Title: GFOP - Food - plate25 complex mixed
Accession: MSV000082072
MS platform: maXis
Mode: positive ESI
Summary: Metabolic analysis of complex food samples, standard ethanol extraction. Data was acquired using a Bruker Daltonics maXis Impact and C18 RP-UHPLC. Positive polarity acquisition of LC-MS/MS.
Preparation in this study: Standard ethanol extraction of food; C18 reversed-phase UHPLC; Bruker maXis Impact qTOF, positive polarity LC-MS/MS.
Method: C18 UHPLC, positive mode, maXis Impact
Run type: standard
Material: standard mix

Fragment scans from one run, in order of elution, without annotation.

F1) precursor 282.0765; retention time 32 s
> 30 %: 182.061, 210.057, 210.090, 238.085
5–30 %: 211.061, 239.089, 282.076
≤ 5 %: 183.064, 211.091

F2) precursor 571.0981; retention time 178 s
> 30 %: 301.073
5–30 %: 293.013, 302.075, 303.071
≤ 5 %: 226.024, 279.091

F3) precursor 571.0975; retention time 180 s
> 30 %: 301.073
5–30 %: 293.014, 302.075
≤ 5 %: 156.011, 271.029, 294.015, 303.070, 308.971, 345.003

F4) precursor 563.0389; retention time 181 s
> 30 %: 293.013
5–30 %: 156.012, 271.031, 294.016, 295.011, 344.996, 363.012
≤ 5 %: 308.980, 311.025, 326.992

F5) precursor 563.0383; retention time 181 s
> 30 %: 293.014
5–30 %: 156.011, 294.016, 295.012, 345.000, 363.015
≤ 5 %: 108.045, 271.030, 311.024, 326.988

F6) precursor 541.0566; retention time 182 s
> 30 %: 156.012, 271.032
5–30 %: 108.046, 157.014, 272.033
≤ 5 %: 116.026, 158.007, 273.029, 293.010, 345.002

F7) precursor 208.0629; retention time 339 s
> 30 %: 184.111, 185.115
5–30 %: 70.982, 196.555

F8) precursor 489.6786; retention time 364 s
> 30 %: 268.097, 328.102, 333.113, 342.117
5–30 %: 269.100, 305.082, 314.086, 319.097, 334.114, 343.120, 388.107, 489.678
≤ 5 %: 276.091, 329.104

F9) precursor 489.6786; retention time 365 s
> 30 %: 268.097, 328.102, 333.113, 342.117
5–30 %: 269.100, 305.081, 314.086, 319.097, 329.105, 334.113, 343.120, 388.108, 489.679
≤ 5 %: 276.090

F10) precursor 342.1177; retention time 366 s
> 30 %: 268.095
5–30 %: 212.105, 258.076, 269.099, 276.091, 294.104, 298.071, 314.086, 316.081, 328.100, 334.093
≤ 5 %: 240.069, 286.106, 319.100

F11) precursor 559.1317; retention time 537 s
> 30 %: 559.132
5–30 %: 223.066, 225.059, 301.061, 357.069
≤ 5 %: 73.048, 226.054, 286.999, 299.063, 300.063, 355.080, 356.069, 358.060

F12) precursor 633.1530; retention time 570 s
> 30 %: 633.151
5–30 %: 287.008, 299.061, 301.061, 355.070, 356.069, 357.067
≤ 5 %: 149.045, 224.060, 285.009, 286.009, 359.065, 361.027, 373.098

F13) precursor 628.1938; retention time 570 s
> 30 %: 223.063, 285.010, 299.062, 355.071, 356.071
5–30 %: 224.065, 225.042, 281.052, 286.010, 297.082, 300.062, 357.066, 359.029, 371.100

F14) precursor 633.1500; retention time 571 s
> 30 %: 633.151
5–30 %: 223.064, 224.061, 225.058, 287.008, 299.064, 300.063, 355.068, 356.069, 357.066
≤ 5 %: 227.039, 285.009, 301.056, 360.026

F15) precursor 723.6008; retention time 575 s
> 30 %: 723.601
≤ 5 %: 723.834

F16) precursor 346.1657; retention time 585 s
> 30 %: 167.993
5–30 %: 81.070, 95.087, 109.101, 123.116, 136.023, 137.133, 166.985, 168.999, 169.989, 208.025, 234.041, 346.165
≤ 5 %: 124.121

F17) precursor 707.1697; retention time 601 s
> 30 %: 707.169
5–30 %: 355.067, 357.069
≤ 5 %: 223.068, 225.061, 285.012, 286.003, 299.061, 300.061, 301.061, 341.026, 356.071, 359.023, 360.033

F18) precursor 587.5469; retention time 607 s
> 30 %: 587.549
5–30 %: 558.011

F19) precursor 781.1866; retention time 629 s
> 30 %: 781.187
5–30 %: 301.059, 355.068, 356.069, 357.072, 373.099
≤ 5 %: 223.064, 299.061, 300.063, 359.028, 360.031, 361.024, 371.104, 431.079

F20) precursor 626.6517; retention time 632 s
> 30 %: 623.032, 624.035
5–30 %: 190.901, 477.994, 541.015, 542.013, 559.016, 622.026, 625.039
≤ 5 %: 284.816

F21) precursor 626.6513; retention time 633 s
> 30 %: 623.031, 624.035
5–30 %: 190.900, 477.988, 541.008, 625.035
≤ 5 %: 311.295, 542.012, 622.038

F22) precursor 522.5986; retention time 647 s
> 30 %: 522.598
5–30 %: 190.902

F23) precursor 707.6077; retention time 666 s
> 30 %: 707.607
5–30 %: 190.901, 203.052, 705.587

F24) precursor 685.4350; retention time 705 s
> 30 %: 685.437
≤ 5 %: 683.426

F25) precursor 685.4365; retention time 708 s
> 30 %: 685.436

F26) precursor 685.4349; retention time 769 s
> 30 %: 685.440
5–30 %: 215.999, 295.893
